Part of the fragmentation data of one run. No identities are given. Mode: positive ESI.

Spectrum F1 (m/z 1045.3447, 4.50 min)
[
133.0824: 29
177.1140: 9
179.1843: 10
307.2613: 79
309.2705: 18
309.2842: 44
439.3468: 25
708.1509: 38
708.3050: 19
1033.9995: 69
1039.6621: 42
1039.6869: 65
1040.0164: 25
1045.3461: 999
]

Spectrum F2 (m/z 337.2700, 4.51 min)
[
59.0652: 57
84.0808: 68
216.9481: 543
238.1588: 455
254.1411: 235
254.1514: 999
279.0899: 739
279.0994: 247
319.2075: 527
]

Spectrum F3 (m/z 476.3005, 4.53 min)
[
86.0955: 532
303.1860: 999
459.2884: 307
]

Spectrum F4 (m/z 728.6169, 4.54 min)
[
113.1321: 20
149.0231: 320
167.0341: 124
261.1439: 76
279.1589: 135
309.2886: 26
338.3340: 38
360.3183: 22
391.2831: 999
711.5548: 23
728.6198: 46
]

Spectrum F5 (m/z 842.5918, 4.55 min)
[
184.0734: 125
824.5737: 230
839.9193: 6
842.5881: 999
]

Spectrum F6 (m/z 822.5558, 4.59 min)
[
133.0852: 11
177.1113: 7
184.0724: 107
309.2784: 87
310.2806: 19
431.2416: 6
737.4438: 9
760.3594: 9
763.4824: 9
804.5566: 177
813.7750: 9
818.0297: 18
818.2879: 22
822.5591: 999
]

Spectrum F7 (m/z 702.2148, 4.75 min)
[
207.0311: 48
223.0627: 122
266.9987: 125
281.0496: 172
297.0827: 90
315.0945: 21
341.0170: 285
355.0695: 613
371.1011: 545
429.0877: 413
445.1200: 405
667.1760: 120
685.1892: 30
702.2136: 999
]

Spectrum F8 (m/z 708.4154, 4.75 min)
[
88.1133: 155
706.1359: 5
708.4144: 999
]

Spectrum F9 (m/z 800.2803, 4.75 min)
[
133.0874: 105
177.1116: 115
265.2550: 136
309.2781: 949
310.2848: 268
393.2895: 138
639.4449: 165
740.5427: 95
782.5649: 219
795.7693: 285
795.9957: 123
796.0400: 172
796.2670: 364
800.2745: 999
]

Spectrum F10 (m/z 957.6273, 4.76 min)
[
133.0869: 58
283.1819: 59
307.2617: 104
309.2741: 339
441.3707: 88
789.4725: 29
897.4559: 31
940.6857: 53
946.2836: 32
951.6370: 32
951.9504: 181
952.2914: 211
954.5892: 54
957.6245: 999
]

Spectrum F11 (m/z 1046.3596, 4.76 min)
[
133.0851: 20
177.1104: 18
265.1664: 9
309.2792: 221
310.2841: 24
371.2335: 13
441.3630: 11
520.3316: 13
1034.9895: 62
1040.3694: 22
1040.6807: 118
1040.9805: 14
1041.0061: 47
1046.3508: 999
]

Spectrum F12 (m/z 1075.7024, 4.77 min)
[
133.0880: 18
177.1133: 18
309.2773: 217
310.2819: 36
353.3084: 13
415.2454: 26
419.2224: 17
507.2845: 14
591.4678: 15
1064.3458: 17
1070.0216: 86
1070.0396: 22
1070.3591: 56
1075.7018: 999
]

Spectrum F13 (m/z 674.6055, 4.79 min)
[
284.3304: 999
656.4684: 27
674.6055: 306
]

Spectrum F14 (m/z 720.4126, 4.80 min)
[
100.1118: 53
149.0197: 28
184.0724: 227
185.0772: 45
313.1348: 62
391.2820: 39
448.3422: 35
465.3449: 33
466.3488: 88
621.3039: 55
660.2496: 51
702.5566: 44
702.5753: 53
720.4141: 999
]

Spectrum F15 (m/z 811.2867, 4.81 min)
[
133.0873: 81
177.1092: 53
184.0727: 48
265.2444: 59
309.2798: 999
310.2802: 143
311.2846: 46
503.3005: 52
740.5498: 63
802.7778: 44
806.7846: 190
807.0334: 104
807.2769: 126
811.2847: 816
]

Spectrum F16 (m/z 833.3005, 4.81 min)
[
133.0839: 102
177.1069: 68
265.2504: 53
309.2764: 875
310.2816: 134
371.2249: 63
459.2720: 84
647.5073: 100
648.5063: 999
771.1998: 114
828.7927: 142
829.0315: 78
829.2888: 175
833.2964: 858
]

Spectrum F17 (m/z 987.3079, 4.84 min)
[
133.0847: 21
177.1122: 16
309.2794: 229
310.2826: 17
353.3140: 20
371.2288: 14
441.3625: 13
865.1521: 13
975.9810: 53
976.3067: 15
981.6396: 113
981.9592: 15
981.9822: 41
987.3125: 999
]

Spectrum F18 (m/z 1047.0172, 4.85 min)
[
133.0850: 26
177.1124: 18
309.2791: 222
310.2850: 66
311.2881: 19
353.3073: 15
459.2794: 13
463.2571: 11
1015.9159: 20
1041.0068: 41
1041.3459: 142
1041.6627: 16
1041.7006: 16
1047.0189: 999
]

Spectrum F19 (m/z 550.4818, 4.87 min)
[
88.1133: 433
100.1116: 10
169.0887: 16
204.9753: 19
221.0909: 16
317.1096: 15
318.1112: 25
487.3445: 9
489.2525: 18
490.2564: 150
490.3106: 12
550.4831: 999
]

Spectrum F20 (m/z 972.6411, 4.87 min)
[
133.0868: 30
177.1135: 26
239.1515: 27
283.1698: 21
309.2796: 407
371.2245: 21
375.1962: 29
419.2239: 25
476.3041: 22
507.2752: 25
966.9637: 121
967.0106: 19
967.3087: 163
972.6353: 999
]

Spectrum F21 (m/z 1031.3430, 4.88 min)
[
133.0872: 23
177.1111: 22
309.2766: 221
371.2321: 27
415.2510: 19
432.2708: 20
507.2752: 16
969.5542: 23
971.3807: 18
1019.9931: 54
1020.3141: 19
1025.6649: 208
1025.9965: 82
1031.3373: 999
]

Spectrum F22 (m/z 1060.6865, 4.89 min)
[
133.0866: 17
309.2759: 205
432.2774: 19
441.3496: 16
740.5480: 28
804.5475: 17
850.8295: 17
998.4421: 25
998.8233: 19
999.8719: 19
1019.4838: 19
1055.0175: 143
1055.3494: 108
1060.6925: 999
]

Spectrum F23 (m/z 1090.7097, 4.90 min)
[
133.0846: 9
308.2652: 9
309.2762: 107
310.2832: 35
564.3254: 6
636.3805: 19
986.4523: 31
1028.4781: 28
1028.6165: 32
1028.8822: 32
1030.7518: 8
1085.0405: 187
1087.1973: 33
1090.7183: 999
]

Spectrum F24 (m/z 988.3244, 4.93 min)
[
133.0880: 50
309.2767: 259
310.2850: 99
311.2749: 25
371.2211: 21
419.2281: 23
503.3080: 36
653.5193: 32
976.9782: 43
982.3029: 52
982.6411: 125
982.9491: 26
982.9837: 54
988.3184: 999
]

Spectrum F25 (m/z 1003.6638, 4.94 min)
[
133.0854: 19
265.1620: 16
309.2773: 135
310.2822: 26
415.2584: 25
459.2778: 18
696.5264: 14
740.5350: 20
828.6033: 15
943.4797: 20
997.6356: 20
997.9902: 67
998.3027: 23
1003.6660: 999
]

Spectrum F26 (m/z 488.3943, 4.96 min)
[
88.1137: 65
99.1191: 27
121.0653: 38
141.0527: 25
165.0962: 24
169.0478: 117
277.2194: 35
327.2538: 999
359.2065: 61
428.3681: 32
439.3457: 79
470.3568: 45
471.3326: 171
471.3741: 62
]

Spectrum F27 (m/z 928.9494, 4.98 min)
[
133.0848: 19
309.2794: 315
310.2823: 66
353.3043: 20
371.2315: 15
441.2712: 18
485.3551: 19
564.4482: 23
867.2033: 14
917.6094: 28
922.9289: 35
923.2717: 210
923.5869: 26
928.9458: 999
]

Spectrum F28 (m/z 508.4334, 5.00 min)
[
88.1150: 101
118.1215: 262
167.9987: 34
191.1060: 69
224.0127: 68
379.1634: 39
427.3592: 63
435.2239: 51
445.3742: 32
450.2696: 32
463.3768: 100
491.1524: 34
491.2864: 31
508.4368: 999
]

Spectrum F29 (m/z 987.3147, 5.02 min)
[
133.0875: 37
309.2801: 360
335.2868: 22
507.2760: 34
663.4910: 21
696.5305: 22
925.1046: 33
927.4764: 65
975.9306: 21
975.9807: 49
976.2977: 21
981.6373: 143
981.9684: 129
987.3145: 999
]

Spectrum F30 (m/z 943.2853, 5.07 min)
[
133.0842: 19
177.1129: 37
309.2795: 340
310.2873: 36
419.2275: 19
441.3711: 23
784.5793: 20
883.3889: 20
883.5190: 84
912.5289: 20
937.6097: 133
937.6443: 58
937.9522: 132
943.2878: 999
]

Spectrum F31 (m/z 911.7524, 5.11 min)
[
117.0900: 35
175.1332: 74
233.1746: 76
291.2186: 51
599.4369: 999
824.5645: 22
880.9927: 23
894.7227: 295
911.7485: 936
]

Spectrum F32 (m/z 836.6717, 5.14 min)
[
165.0897: 364
184.0719: 30
429.3716: 470
446.3979: 80
575.5029: 187
576.5057: 999
778.5358: 52
778.5612: 41
836.6782: 270
]

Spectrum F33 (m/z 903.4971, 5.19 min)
[
625.5175: 176
626.5197: 999
886.5527: 209
903.4963: 186
]

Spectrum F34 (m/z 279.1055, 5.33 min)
[
54.9889: 21
88.1138: 72
98.9759: 999
121.0261: 25
149.0235: 342
158.9965: 376
159.0329: 736
173.0512: 28
201.0465: 228
205.0860: 35
219.0543: 169
219.0910: 217
]

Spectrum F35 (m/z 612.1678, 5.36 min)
[
207.0329: 140
223.0633: 147
266.9998: 49
281.0504: 627
297.0824: 348
299.0639: 42
355.0713: 669
356.0838: 28
371.0992: 83
373.0730: 62
505.0816: 33
595.1248: 100
595.1476: 26
612.1613: 999
]

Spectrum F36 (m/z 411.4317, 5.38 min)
[
59.0629: 98
88.1141: 347
102.1297: 70
149.0206: 61
152.0307: 62
310.1916: 103
324.3276: 150
327.2883: 398
352.3567: 141
369.3298: 64
393.1987: 83
394.2764: 127
394.2950: 77
411.4339: 999
]

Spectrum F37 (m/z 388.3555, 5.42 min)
[
88.1158: 34
100.1155: 15
101.0618: 39
102.1327: 27
111.0436: 47
129.0543: 125
147.0688: 18
241.1761: 58
259.1906: 62
327.0724: 11
328.0724: 37
371.2328: 60
371.3120: 199
388.3537: 999
]

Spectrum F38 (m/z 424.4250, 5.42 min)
[
59.0621: 287
88.1144: 48
89.0600: 166
133.0872: 140
149.0250: 42
162.9464: 87
177.1103: 91
239.1487: 999
264.2776: 83
325.2772: 62
364.2552: 269
364.7462: 65
389.2579: 51
407.3317: 444
]

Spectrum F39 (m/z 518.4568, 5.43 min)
[
88.1132: 305
100.1150: 23
167.0691: 29
431.3484: 94
459.2535: 9
476.2934: 18
518.4579: 999
]

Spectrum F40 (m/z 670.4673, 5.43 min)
[
105.0707: 33
111.0415: 24
119.0838: 146
267.2645: 72
395.3205: 31
413.3275: 164
515.3545: 37
515.3781: 69
519.3709: 51
533.3826: 267
547.3656: 31
653.4360: 999
670.4706: 810
]

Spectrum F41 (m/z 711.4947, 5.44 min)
[
59.0616: 50
146.9795: 45
506.4857: 37
528.4766: 618
652.4678: 999
]

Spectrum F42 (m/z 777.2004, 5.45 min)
[
281.0497: 557
341.0188: 384
342.0190: 331
355.0712: 836
356.0700: 793
371.1013: 999
372.0994: 690
429.0838: 431
430.0915: 470
445.1242: 460
446.1200: 661
504.1073: 441
742.1766: 435
742.2069: 451
]

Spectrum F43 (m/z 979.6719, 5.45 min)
[
307.2646: 49
309.2785: 148
653.5048: 67
757.4498: 41
917.4780: 135
919.4877: 68
919.5255: 45
948.5063: 34
971.1422: 35
971.1688: 45
979.6653: 999
]

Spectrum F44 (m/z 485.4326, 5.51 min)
[
59.0635: 148
88.1139: 15
216.9622: 15
441.3836: 11
467.3472: 79
485.4296: 999
]

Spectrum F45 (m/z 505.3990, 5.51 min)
[
59.0629: 601
137.0584: 18
150.0294: 37
167.0629: 79
505.3958: 999
]

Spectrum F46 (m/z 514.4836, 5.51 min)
[
57.0737: 39
88.1136: 944
115.0413: 47
212.2388: 38
269.2394: 57
354.3103: 49
367.3188: 100
413.2500: 71
413.2726: 238
454.3668: 74
454.3873: 37
454.4040: 56
497.3803: 39
514.4826: 999
]

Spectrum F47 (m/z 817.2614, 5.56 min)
[
59.0636: 64
184.0742: 75
325.2271: 9
597.4830: 9
714.4926: 13
718.4613: 10
730.5276: 259
730.5579: 24
758.4507: 14
758.4966: 10
759.5095: 14
759.5673: 16
759.5853: 10
817.2560: 999
]

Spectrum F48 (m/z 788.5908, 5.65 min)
[
184.0720: 185
730.5365: 999
788.5889: 633
]

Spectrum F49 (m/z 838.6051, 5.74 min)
[
184.0737: 135
780.5524: 999
838.6022: 290
]

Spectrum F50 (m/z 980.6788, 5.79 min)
[
177.1142: 9
309.2772: 150
341.3089: 16
627.5296: 96
652.4952: 12
727.5109: 10
740.5427: 10
780.5493: 13
963.6768: 12
972.1584: 109
972.2058: 15
976.1206: 12
976.3742: 9
980.6794: 999
]

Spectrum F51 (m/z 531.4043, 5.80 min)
[
105.0002: 153
273.1823: 43
291.1995: 89
345.2101: 24
531.4096: 999
]

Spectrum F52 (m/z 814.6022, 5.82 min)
[
184.0728: 134
631.4670: 64
755.4556: 65
756.5516: 999
814.6065: 201
]

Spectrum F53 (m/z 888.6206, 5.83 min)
[
184.0730: 93
341.3072: 29
627.5316: 80
628.5365: 497
830.5685: 999
]

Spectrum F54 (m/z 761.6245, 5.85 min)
[
184.0740: 262
703.5730: 999
]

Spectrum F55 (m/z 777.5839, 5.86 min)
[
184.0737: 166
542.4887: 13
543.4892: 12
645.4841: 30
646.4925: 30
666.4864: 48
667.4872: 25
725.5535: 148
726.5596: 114
756.5349: 13
756.5744: 12
769.4719: 12
770.4727: 15
777.5801: 999
]

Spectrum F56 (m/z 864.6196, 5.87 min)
[
184.0735: 114
806.5670: 999
864.6103: 320
]

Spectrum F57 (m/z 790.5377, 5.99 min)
[
146.9803: 5
184.0727: 50
369.3500: 65
404.3869: 25
585.4844: 9
607.4668: 110
645.4848: 6
649.5304: 16
731.4578: 118
732.5532: 30
751.5645: 19
752.5737: 15
790.5450: 999
]

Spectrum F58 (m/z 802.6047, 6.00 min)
[
146.9817: 41
184.0730: 221
597.4890: 59
619.4692: 868
743.4596: 867
744.5514: 999
]

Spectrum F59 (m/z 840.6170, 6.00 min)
[
184.0726: 281
657.4841: 112
781.4788: 105
782.5678: 999
]

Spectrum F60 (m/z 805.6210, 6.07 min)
[
184.0734: 378
185.0775: 15
414.2661: 18
621.4814: 28
622.4868: 119
645.4805: 20
732.5479: 12
745.4832: 25
746.4788: 139
769.4487: 12
769.4767: 14
782.5712: 107
782.6107: 17
805.6154: 999
]

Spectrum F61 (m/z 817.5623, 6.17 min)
[
184.0727: 189
758.5670: 85
759.5692: 999
769.4807: 24
783.5699: 22
804.5447: 24
805.5516: 22
806.5681: 151
]

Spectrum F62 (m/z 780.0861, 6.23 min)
[
184.0727: 334
185.0758: 40
597.4852: 73
721.4727: 95
758.5668: 685
759.5701: 999
760.5684: 545
]

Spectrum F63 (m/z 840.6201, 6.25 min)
[
184.0723: 108
782.5661: 999
840.6184: 283
]

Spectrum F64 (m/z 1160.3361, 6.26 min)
[
184.0715: 68
597.4843: 32
721.4799: 75
722.4839: 22
745.4759: 35
758.5692: 611
759.5613: 28
780.5510: 999
781.5504: 164
782.5638: 300
804.5471: 523
1160.3342: 808
]

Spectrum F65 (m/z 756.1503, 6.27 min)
[
184.0725: 999
579.5438: 202
]

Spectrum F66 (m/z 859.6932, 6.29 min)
[
184.0730: 316
185.0758: 30
758.5698: 999
759.5706: 68
760.5760: 47
]

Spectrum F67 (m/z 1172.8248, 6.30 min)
[
184.0717: 45
722.4808: 44
758.5732: 235
759.5688: 108
780.5504: 324
781.5545: 189
782.5657: 370
783.5654: 57
804.5449: 291
805.5522: 167
806.5560: 41
806.5802: 56
808.5906: 56
1172.8337: 999
]

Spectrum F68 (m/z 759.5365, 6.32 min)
[
86.0979: 33
125.0003: 79
184.0731: 999
185.0757: 428
496.3394: 23
497.3434: 32
757.1507: 119
]

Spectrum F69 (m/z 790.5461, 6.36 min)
[
184.0720: 697
502.3288: 47
550.3427: 34
601.5167: 77
605.5526: 146
607.5269: 52
649.5194: 999
650.4105: 36
731.5127: 47
732.5411: 61
]

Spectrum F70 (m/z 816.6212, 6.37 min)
[
184.0728: 142
758.5679: 999
816.6147: 289
]

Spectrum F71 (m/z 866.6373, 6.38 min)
[
184.0730: 110
808.5837: 999
866.6364: 265
]

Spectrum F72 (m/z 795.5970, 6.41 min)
[
184.0729: 180
579.5334: 999
623.5023: 70
626.5166: 40
654.5593: 30
747.4902: 64
759.5677: 30
778.5566: 139
780.5449: 29
781.5474: 33
782.5701: 38
783.5780: 28
784.5815: 569
785.5906: 36
]

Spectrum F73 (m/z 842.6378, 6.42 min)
[
184.0735: 107
659.4980: 52
783.4928: 67
784.5842: 999
842.6305: 210
]

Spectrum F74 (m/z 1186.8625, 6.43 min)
[
758.5623: 89
780.5478: 133
781.5472: 109
782.5675: 61
784.5841: 166
785.5846: 76
804.5587: 46
806.5659: 221
807.5660: 187
808.5809: 144
809.5902: 51
830.5640: 140
831.5706: 51
1186.8480: 999
]

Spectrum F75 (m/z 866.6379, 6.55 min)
[
184.0730: 101
808.5839: 999
866.6381: 254
]

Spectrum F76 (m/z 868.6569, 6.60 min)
[
184.0730: 98
809.5859: 22
810.5983: 999
868.6462: 262
]

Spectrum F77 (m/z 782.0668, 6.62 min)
[
184.0726: 999
598.4872: 170
599.4907: 163
722.5049: 147
723.4911: 217
734.5494: 166
756.5473: 241
757.5560: 172
760.5800: 132
768.5894: 163
772.5853: 464
773.5878: 497
780.5438: 216
782.0639: 512
]

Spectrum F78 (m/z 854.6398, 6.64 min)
[
184.0725: 117
796.5832: 999
]

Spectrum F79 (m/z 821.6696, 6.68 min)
[
184.0732: 687
185.0760: 97
638.5177: 42
724.4799: 39
734.5667: 999
760.5887: 129
761.5851: 69
762.5865: 146
763.5878: 720
782.5682: 159
783.5635: 138
784.5870: 38
794.6218: 57
799.5385: 41
]

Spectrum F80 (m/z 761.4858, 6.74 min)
[
86.0977: 29
125.0000: 69
184.0728: 999
185.0755: 422
497.3422: 25
759.1594: 104
]

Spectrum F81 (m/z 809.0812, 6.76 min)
[
184.0726: 999
599.5012: 80
625.5198: 81
673.5177: 147
674.5173: 114
723.4971: 113
724.4974: 149
760.5854: 933
761.5883: 734
782.5662: 860
783.5669: 758
797.5083: 144
798.5085: 134
809.0812: 435
]

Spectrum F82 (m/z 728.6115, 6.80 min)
[
264.2683: 328
282.2814: 42
337.2757: 108
338.2780: 154
339.2799: 89
390.2724: 37
391.2802: 68
392.2780: 58
530.5307: 106
548.5403: 404
566.5516: 91
586.5287: 79
587.5322: 598
710.5931: 999
]

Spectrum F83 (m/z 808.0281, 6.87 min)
[
184.0730: 404
185.0761: 48
625.5258: 22
786.5988: 646
787.6010: 999
788.6027: 434
]

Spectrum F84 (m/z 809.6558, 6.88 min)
[
146.9819: 46
184.0726: 999
603.5347: 37
604.5357: 99
625.5136: 93
626.5174: 390
649.5136: 72
749.5115: 107
750.5065: 499
773.4965: 60
786.5952: 440
791.6411: 38
]

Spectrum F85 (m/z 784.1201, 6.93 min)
[
124.9996: 28
184.0729: 999
185.0759: 118
758.5535: 24
763.5959: 22
780.5358: 36
780.5594: 20
781.5557: 20
]

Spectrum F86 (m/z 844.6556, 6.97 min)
[
184.0727: 110
786.5981: 999
844.6500: 207
]

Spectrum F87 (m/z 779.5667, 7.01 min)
[
184.0754: 165
185.0750: 61
369.3542: 27
386.2811: 24
390.2953: 31
596.5044: 29
637.5652: 45
638.5579: 543
720.5672: 28
720.5887: 59
721.5914: 999
726.6208: 46
744.6042: 78
744.6417: 36
]

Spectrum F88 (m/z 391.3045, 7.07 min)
[
71.0870: 27
113.1334: 23
149.0233: 999
167.0343: 119
261.1509: 22
279.1599: 68
]

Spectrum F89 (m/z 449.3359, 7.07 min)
[
59.0625: 697
88.1156: 18
264.1485: 21
350.3343: 71
407.3790: 128
414.2167: 51
449.3340: 999
]

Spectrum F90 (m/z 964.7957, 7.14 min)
[
413.2656: 177
574.5158: 999
964.7942: 489
]

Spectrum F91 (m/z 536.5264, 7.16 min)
[
252.2715: 17
253.2735: 16
254.2714: 19
264.2679: 178
265.2713: 312
266.2735: 182
281.0508: 14
282.2776: 29
283.2851: 47
284.2879: 28
476.3035: 10
506.5163: 14
518.5178: 72
536.5289: 999
]

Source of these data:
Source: Rattus norvegicus
Material: plasma
Method: RP LC-QTOF
Dataset: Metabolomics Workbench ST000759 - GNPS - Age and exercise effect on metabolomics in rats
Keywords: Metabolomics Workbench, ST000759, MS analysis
